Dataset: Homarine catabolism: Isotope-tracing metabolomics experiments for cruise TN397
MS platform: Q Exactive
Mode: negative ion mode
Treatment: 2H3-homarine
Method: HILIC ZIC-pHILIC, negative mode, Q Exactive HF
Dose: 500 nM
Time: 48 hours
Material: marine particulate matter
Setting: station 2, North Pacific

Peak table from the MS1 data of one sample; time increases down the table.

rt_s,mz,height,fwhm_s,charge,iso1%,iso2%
230,176.094,5.2e4,13,-,-,-
230,129.030,4.8e4,5,-,-,-
230,224.094,4.6e4,10,-,-,-
231,108.019,4.6e5,8,-,-,-
231,99.019,4.0e5,20,-,-,-
231,65.997,4.0e5,5,-,-,-
231,69.008,3.8e5,5,-,-,-
231,67.029,3.7e5,15,-,-,-
231,93.008,3.6e5,24,-,-,-
231,76.987,3.6e5,26,-,-,-
231,98.035,2.1e5,7,-,-,-
231,114.019,2.0e5,5,-,-,-
231,152.046,1.8e5,5,-,-,-
231,135.030,1.4e5,12,-,-,-
231,96.008,1.4e5,18,-,-,-
231,110.024,1.1e5,5,-,-,-
231,72.992,9.5e4,5,-,-,-
231,85.003,8.8e4,12,-,-,-
231,196.063,8.4e4,25,-,-,-
231,85.040,8.3e4,27,-,-,-
231,96.019,7.5e4,45,-,-,-
231,170.047,5.7e4,19,-,-,-
231,61.009,5.3e4,12,-,-,-
231,109.941,4.8e4,20,-,-,-
231,219.088,4.4e4,5,-,-,-
231,113.023,4.4e4,10,-,-,-
232,61.037,7.3e4,12,-,-,-
233,213.089,1.2e5,26,-,-,-
233,171.138,6.4e4,23,-,-,-
233,91.039,4.6e4,12,-,-,-
234,155.036,8.4e4,18,-,-,-
235,134.046,2.6e5,22,-,-,-
235,94.004,1.5e5,4,-,-,-
235,93.020,1.0e5,17,-,-,-
235,237.089,5.1e4,36,-,-,-
236,101.023,7.2e4,50,-,-,-
236,111.008,5.4e4,39,-,-,-
236,215.093,5.1e4,9,-,-,-
237,98.966,5.2e5,12,-,-,-
237,152.038,2.2e5,5,-,-,-
239,93.033,2.5e5,61,-,-,-
239,117.020,1.4e5,4,-,-,-
239,61.036,1.3e5,14,-,-,-
239,117.045,9.2e4,20,-,-,-
239,149.054,6.7e4,11,-,-,-
239,243.100,5.9e4,19,-,-,-
239,229.084,5.0e4,9,-,-,-
239,132.039,4.6e4,5,-,-,-
240,76.969,5.0e5,70,-,-,-
240,61.027,7.4e4,6,-,-,-
240,221.155,5.3e4,11,-,-,-
242,117.019,9.2e4,15,-,-,-
242,114.935,8.6e4,22,-,-,-
243,111.019,3.4e5,34,-,-,-
243,112.998,1.6e5,125,-,-,-
243,61.003,1.0e5,17,-,-,-
243,96.984,7.4e4,14,-,-,-
243,129.030,4.5e4,13,-,-,-
244,239.113,5.1e4,106,-,-,-
246,134.046,9.2e4,10,-,-,-
246,248.766,5.6e4,13,-,-,-
247,214.080,7.7e4,39,-,-,-
247,128.034,7.3e4,35,-,-,-
251,61.017,2.9e5,24,-,-,-
251,207.066,1.3e5,21,-,-,-
251,95.060,1.3e5,6,-,-,-
251,61.009,6.3e4,10,-,-,-
252,101.035,5.9e4,18,-,-,-
252,61.010,5.6e4,7,-,-,-
253,129.018,1.5e5,28,-,-,-
253,83.043,7.1e4,19,-,-,-
256,244.131,5.0e4,13,-,-,-
257,98.966,4.1e5,16,-,-,-
258,104.024,1.5e5,26,-,-,-
258,165.078,1.3e5,32,-,-,-
258,146.046,6.3e4,12,-,-,-
259,200.094,2.2e5,11,-,-,-
259,160.062,2.0e5,6,-,-,-
259,202.073,1.8e5,5,-,-,-
259,94.040,1.4e5,7,-,-,-
259,119.048,1.3e5,6,-,-,-
259,133.059,1.3e5,5,-,-,-
259,213.089,1.1e5,13,-,-,-
259,80.024,9.0e4,9,-,-,-
259,117.020,9.0e4,6,-,-,-
259,166.062,8.4e4,12,-,-,-
259,169.051,8.3e4,13,-,-,-
259,179.057,8.1e4,16,-,-,-
259,211.074,8.1e4,3,-,-,-
259,143.036,7.2e4,16,-,-,-
259,125.071,7.2e4,17,-,-,-
259,227.105,6.7e4,17,-,-,-
259,151.051,6.5e4,18,-,-,-
259,191.057,5.8e4,10,-,-,-
259,131.061,5.1e4,7,-,-,-
259,205.072,4.5e4,9,-,-,-
259,100.003,7.6e4,21,-,-,-
259,172.957,7.2e4,12,-,-,-
259,112.014,4.7e4,16,-,-,-
260,76.969,5.2e5,19,-,-,-
260,293.176,8.4e4,19,-,-,-
260,94.004,6.5e4,18,-,-,-
260,200.057,5.7e4,12,-,-,-
261,126.904,5.2e5,4,-,-,-
261,88.039,5.6e4,19,-,-,-
261,96.019,5.1e4,9,-,-,-
263,115.075,2.3e5,22,-,-,-
263,141.001,7.2e4,14,-,-,-
263,82.960,6.8e4,20,-,-,-
263,311.169,6.6e4,12,-,-,-
263,74.993,6.4e4,42,-,-,-
263,149.054,5.5e4,9,-,-,-
264,168.050,1.2e5,68,-,-,-
264,199.170,6.0e4,23,-,-,-
264,201.089,5.3e4,5,-,-,-
265,61.017,5.5e5,5,-,-,-
265,205.160,1.5e5,257,-,-,-
265,61.027,1.0e5,15,-,-,-
265,235.121,9.4e4,98,-,-,-
267,66.009,5.4e5,14,-,-,-
267,98.966,3.5e5,7,-,-,-
267,204.089,6.5e4,7,-,-,-
269,61.978,1.5e5,6,-,-,-
269,72.016,1.0e5,16,-,-,-
270,61.861,6.9e4,5,-,-,-
270,146.054,6.0e4,5,-,-,-
270,169.051,5.7e4,6,-,-,-
271,76.003,1.8e5,14,-,-,-
271,79.029,1.3e5,14,-,-,-
274,283.265,5.1e5,395,-,-,-
274,151.006,8.3e4,23,-,-,-
275,76.987,3.8e5,5,-,-,-
275,158.047,2.1e5,6,-,-,-
275,107.037,1.8e5,7,-,-,-
275,137.046,1.6e5,5,-,-,-
275,120.019,1.6e5,10,-,-,-
275,142.040,1.5e5,11,-,-,-
275,213.089,1.5e5,13,-,-,-
275,117.020,1.1e5,13,-,-,-
276,62.013,5.6e5,5,-,-,-
276,222.063,9.2e4,9,-,-,-
277,61.115,3.5e5,30,-,-,-
277,89.013,2.7e5,15,-,-,-
277,61.862,2.4e5,8,-,-,-
279,61.999,1.9e5,8,-,-,-
280,61.979,5.5e5,12,-,-,-
280,211.946,3.0e5,10,-,-,-
280,61.998,2.6e5,20,-,-,-
280,256.237,2.3e5,14,-,-,-
280,181.937,2.0e5,13,-,-,-
280,114.935,1.2e5,12,-,-,-
280,62.023,1.1e5,5,-,-,-
281,61.862,2.3e5,8,-,-,-
281,61.003,1.3e5,30,-,-,-
281,284.268,1.3e5,9,-,-,-
282,146.965,3.9e5,17,-,-,-
283,249.970,2.3e5,309,-,-,-
283,227.105,1.2e5,21,-,-,-
283,196.063,1.0e5,7,-,-,-
284,273.076,2.3e5,12,-,-,-
284,61.027,1.1e5,22,-,-,-
285,73.028,5.6e5,13,-,-,-
288,61.018,4.5e5,13,-,-,-
288,151.006,1.4e5,9,-,-,-
288,88.987,7.2e4,25,-,-,-
289,98.966,3.6e5,4,-,-,-
289,115.039,1.1e5,42,-,-,-
290,214.080,1.0e5,8,-,-,-
290,235.954,8.0e4,6,-,-,-
290,216.909,5.7e4,8,-,-,-
291,205.072,5.2e4,16,-,-,-
292,83.043,6.4e4,32,-,-,-
292,116.933,6.1e4,12,-,-,-
292,308.048,4.6e4,7,-,-,-
292,103.039,4.4e4,12,-,-,-
293,92.032,9.9e4,10,-,-,-
293,473.283,6.0e4,14,-,-,-
294,91.039,5.5e4,31,-,-,-
295,149.083,6.9e4,32,-,-,-
295,121.059,6.2e4,15,-,-,-
295,122.024,6.2e4,13,-,-,-
295,108.045,5.7e4,29,-,-,-
295,139.062,4.5e4,7,-,-,-
296,329.086,9.1e4,22,-,-,-
296,211.912,5.0e4,4,-,-,-
296,78.966,5.0e4,6,-,-,-
297,98.966,3.6e5,9,-,-,-
297,76.987,2.6e5,17,-,-,-
297,98.035,1.7e5,19,-,-,-
297,138.030,1.6e5,7,-,-,-
297,94.004,1.6e5,5,-,-,-
297,152.046,1.5e5,10,-,-,-
297,112.051,1.4e5,7,-,-,-
297,137.046,1.3e5,4,-,-,-
297,140.046,1.3e5,9,-,-,-
297,68.024,1.1e5,9,-,-,-
297,126.030,1.0e5,5,-,-,-
297,150.030,9.7e4,10,-,-,-
297,100.003,9.3e4,15,-,-,-
297,101.035,8.8e4,39,-,-,-
297,248.767,7.9e4,8,-,-,-
297,191.057,7.8e4,10,-,-,-
297,96.019,7.0e4,20,-,-,-
297,99.055,6.9e4,13,-,-,-
297,221.155,6.7e4,8,-,-,-
297,176.057,6.7e4,19,-,-,-
297,97.003,6.6e4,9,-,-,-
297,176.082,6.5e4,17,-,-,-
297,126.066,6.3e4,8,-,-,-
297,110.024,6.2e4,7,-,-,-
297,106.097,5.8e4,4,-,-,-
297,116.034,5.7e4,33,-,-,-
297,229.085,5.5e4,15,-,-,-
297,105.982,5.3e4,11,-,-,-
297,154.061,5.2e4,14,-,-,-
297,189.089,4.7e4,7,-,-,-
297,115.014,4.5e4,13,-,-,-
299,237.089,4.6e4,11,-,-,-
300,311.169,5.9e4,9,-,-,-
300,137.071,5.3e4,24,-,-,-
302,228.089,6.1e4,18,-,-,-
302,308.049,5.8e4,28,-,-,-
302,178.062,5.1e4,18,-,-,-
303,135.055,1.6e5,21,-,-,-
303,174.067,9.9e4,18,-,-,-
303,117.045,7.7e4,14,-,-,-
303,80.024,7.4e4,26,-,-,-
303,146.055,6.7e4,14,-,-,-
303,230.105,6.2e4,17,-,-,-
304,266.090,1.2e5,23,-,-,-
304,200.057,4.9e4,13,-,-,-
305,136.059,1.6e5,17,-,-,-
305,61.037,7.5e4,12,-,-,-
305,63.991,6.8e4,8,-,-,-
305,83.035,5.9e4,7,-,-,-
305,201.089,5.4e4,36,-,-,-
305,134.894,5.2e4,28,-,-,-
306,213.089,1.2e5,24,-,-,-
306,117.020,9.5e4,15,-,-,-
306,93.028,8.6e4,23,-,-,-
306,125.071,7.9e4,33,-,-,-
306,61.027,6.9e4,10,-,-,-
306,165.074,6.5e4,16,-,-,-
306,110.071,5.6e4,12,-,-,-
306,97.958,5.6e4,28,-,-,-
306,137.054,4.6e4,7,-,-,-
306,214.080,6.5e4,21,-,-,-
306,337.906,4.8e4,12,-,-,-
307,61.009,5.5e4,12,-,-,-
307,90.970,4.4e4,28,-,-,-
308,61.036,1.0e5,30,-,-,-
308,196.063,9.9e4,12,-,-,-
308,178.073,5.6e4,13,-,-,-
308,66.017,4.5e4,15,-,-,-
309,135.970,9.1e4,43,-,-,-
310,187.073,6.8e4,28,-,-,-
310,78.966,4.5e4,11,-,-,-
311,99.055,4.7e4,10,-,-,-
312,135.043,8.1e4,15,-,-,-
312,139.937,6.3e4,42,-,-,-
312,116.933,4.4e4,34,-,-,-
313,62.984,4.9e4,5,-,-,-
314,336.328,6.7e4,28,-,-,-
315,135.050,1.7e5,19,-,-,-
315,238.128,6.7e4,28,-,-,-
315,199.170,5.7e4,31,-,-,-
315,221.155,5.4e4,15,-,-,-
315,227.202,4.6e4,5,-,-,-
316,74.992,5.9e4,16,-,-,-
316,115.006,5.6e4,51,-,-,-
316,107.037,1.6e5,23,-,-,-
316,173.046,1.5e5,6,-,-,-
316,74.991,6.7e4,30,-,-,-
316,139.062,5.3e4,19,-,-,-
316,473.284,5.0e4,7,-,-,-
318,197.042,1.3e5,14,-,-,-
318,311.169,4.9e4,26,-,-,-
318,93.000,5.6e5,13,-,-,-
320,78.966,5.1e4,11,-,-,-
320,88.039,4.6e4,17,-,-,-
322,61.003,1.3e5,21,-,-,-
323,154.061,5.1e4,5,-,-,-
323,172.121,5.1e4,20,-,-,-
323,228.070,4.5e4,7,-,-,-
324,61.017,6.2e5,5,-,-,-
324,171.138,5.6e4,47,-,-,-
325,214.081,7.3e4,30,-,-,-
325,228.089,5.8e4,9,-,-,-
326,96.984,1.0e5,66,-,-,-
326,77.968,6.1e4,49,-,-,-
326,114.935,5.7e4,4,-,-,-
327,93.019,6.0e4,6,-,-,-
328,79.956,1.1e5,45,-,-,-
329,239.140,7.7e4,127,-,-,-
329,126.904,4.9e4,8,-,-,-
329,129.030,4.4e4,8,-,-,-
329,76.987,4.1e5,6,-,-,-
329,98.966,3.7e5,5,-,-,-
329,103.039,5.3e4,11,-,-,-
329,91.039,4.9e4,7,-,-,-
330,134.059,9.0e4,49,-,-,-
330,159.030,7.0e4,11,-,-,-
330,229.084,5.1e4,11,-,-,-
330,97.003,4.6e4,9,-,-,-
331,170.996,7.9e4,53,-,-,-
331,199.170,5.2e4,12,-,-,-
334,154.947,4.4e4,9,-,-,-
335,61.027,1.0e5,11,-,-,-
335,84.044,9.6e4,45,-,-,-
336,98.966,3.0e5,6,-,-,-
336,82.960,4.9e4,7,-,-,-
338,141.001,6.8e4,27,-,-,-
338,157.012,5.7e4,10,-,-,-
339,226.110,6.0e4,5,-,-,-
339,63.991,5.3e4,11,-,-,-
340,172.062,6.2e5,4,-,-,-
340,202.073,6.2e5,4,-,-,-
340,186.078,6.2e5,4,-,-,-
340,96.056,5.8e5,5,-,-,-
340,149.046,5.6e5,5,-,-,-
340,189.078,5.6e5,4,-,-,-
340,144.056,5.5e5,4,-,-,-
340,225.089,5.3e5,4,-,-,-
340,93.008,5.3e5,4,-,-,-
340,112.040,5.2e5,5,-,-,-
340,200.094,5.2e5,4,-,-,-
340,67.029,5.2e5,4,-,-,-
340,121.040,5.2e5,4,-,-,-
340,133.040,4.8e5,4,-,-,-
340,119.024,4.5e5,4,-,-,-
340,162.078,4.3e5,4,-,-,-
340,161.083,4.3e5,4,-,-,-
340,184.062,4.2e5,4,-,-,-
340,94.040,4.2e5,4,-,-,-
340,216.089,4.1e5,4,-,-,-
340,179.057,4.0e5,5,-,-,-
340,65.997,4.0e5,17,-,-,-
340,69.008,4.0e5,9,-,-,-
340,116.024,4.0e5,4,-,-,-
340,84.019,4.0e5,5,-,-,-
340,174.078,3.9e5,4,-,-,-
340,151.062,3.9e5,5,-,-,-
340,111.019,3.9e5,4,-,-,-
340,125.035,3.8e5,4,-,-,-
340,198.078,3.8e5,4,-,-,-
340,98.024,3.8e5,5,-,-,-
340,160.051,3.7e5,4,-,-,-
340,161.046,3.7e5,4,-,-,-
340,89.013,3.6e5,7,-,-,-
340,190.073,3.6e5,4,-,-,-
340,187.062,3.4e5,4,-,-,-
340,215.105,3.4e5,3,-,-,-
340,166.062,3.3e5,3,-,-,-
340,126.066,3.3e5,5,-,-,-
340,213.089,3.2e5,4,-,-,-
340,119.048,3.2e5,5,-,-,-
340,204.089,3.1e5,4,-,-,-
340,112.051,3.1e5,4,-,-,-
340,98.035,3.1e5,5,-,-,-
340,191.093,3.0e5,5,-,-,-
340,113.035,3.0e5,5,-,-,-
340,173.046,3.0e5,4,-,-,-
340,104.024,2.9e5,5,-,-,-
340,137.046,2.9e5,5,-,-,-
340,178.062,2.8e5,5,-,-,-
340,164.082,2.8e5,4,-,-,-
340,156.056,2.7e5,4,-,-,-
340,165.078,2.7e5,5,-,-,-
340,203.094,2.7e5,5,-,-,-
340,94.004,2.7e5,5,-,-,-
340,201.078,2.6e5,5,-,-,-
340,164.046,2.6e5,5,-,-,-
340,146.035,2.6e5,4,-,-,-
340,149.082,2.6e5,5,-,-,-
340,178.073,2.5e5,5,-,-,-
340,185.083,2.5e5,4,-,-,-
340,148.062,2.5e5,7,-,-,-
340,127.050,2.5e5,4,-,-,-
340,158.046,2.5e5,5,-,-,-
340,154.061,2.5e5,5,-,-,-
340,137.035,2.4e5,4,-,-,-
340,218.105,2.4e5,5,-,-,-
340,217.084,2.4e5,5,-,-,-
340,139.050,2.4e5,6,-,-,-
340,228.089,2.4e5,4,-,-,-
340,119.060,2.4e5,14,-,-,-
340,243.100,2.4e5,4,-,-,-
340,123.067,2.3e5,5,-,-,-
340,223.074,2.3e5,6,-,-,-
340,140.046,2.2e5,4,-,-,-
340,193.073,2.2e5,5,-,-,-
340,191.057,2.2e5,5,-,-,-
340,117.020,2.1e5,4,-,-,-
340,95.060,2.1e5,4,-,-,-
340,98.955,2.1e5,36,-,-,-
340,201.089,2.0e5,5,-,-,-
340,80.024,2.0e5,5,-,-,-
340,110.071,2.0e5,5,-,-,-
340,239.106,2.0e5,5,-,-,-
340,147.030,2.0e5,4,-,-,-
